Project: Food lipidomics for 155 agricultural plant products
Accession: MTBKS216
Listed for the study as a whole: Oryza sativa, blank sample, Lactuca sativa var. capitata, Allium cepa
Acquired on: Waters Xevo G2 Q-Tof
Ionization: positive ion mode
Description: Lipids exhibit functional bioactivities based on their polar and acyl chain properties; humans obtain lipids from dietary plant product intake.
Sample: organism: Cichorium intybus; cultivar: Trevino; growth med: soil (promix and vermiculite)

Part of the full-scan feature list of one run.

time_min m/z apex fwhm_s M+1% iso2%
9.16 1033.8565 6.5e2 1 - -
9.16 575.5138 4.0e2 1 - -
9.16 782.5686 3.6e2 2 - -
9.16 170.1318 8.0e2 6 - -
9.16 1005.8417 6.4e2 5 - -
9.16 890.7676 5.7e2 5 - -
9.16 852.8193 3.6e2 2 - -
9.16 738.7122 3.2e2 2 - -
9.17 536.4381 9.0e2 17 - -
9.17 888.7590 4.0e2 4 - -
9.17 597.4792 3.9e2 2 - -
9.17 1019.9081 9.7e2 3 - -
9.17 918.7865 6.8e2 2 - -
9.17 190.9617 6.4e2 3 - -
9.17 756.5606 3.6e2 2 - -
9.18 1020.9177 1.1e3 4 - -
9.18 715.5097 9.1e2 2 65 -
9.18 1352.3659 8.8e2 3 - -
9.18 891.7912 6.3e2 5 53 -
9.18 1006.8733 4.8e2 6 - -
9.18 575.5039 4.4e2 4 - -
9.18 1069.7435 4.2e2 4 - -
9.18 697.4624 3.8e2 5 - -
9.18 1048.9144 3.8e2 5 - -
9.18 890.8051 1.4e3 5 52 23
9.18 1020.8913 1.0e3 6 65 -
9.18 149.0218 8.9e2 9 - -
9.18 695.4669 6.1e2 16 - -
9.18 854.7676 5.2e2 2 - -
9.18 877.7984 4.5e2 10 - -
9.19 383.3553 6.7e2 3 - -
9.19 691.4946 5.4e2 5 - -
9.19 877.7788 5.4e2 6 - -
9.20 713.4847 5.0e2 4 - -
9.20 851.7347 3.6e2 5 - -
9.22 698.4717 4.0e2 4 - -
9.22 129.1056 3.6e2 6 - -
9.24 827.6639 1.4e3 6 54 -
9.24 680.6324 7.3e2 9 - -
9.24 1108.9422 3.9e2 7 - -
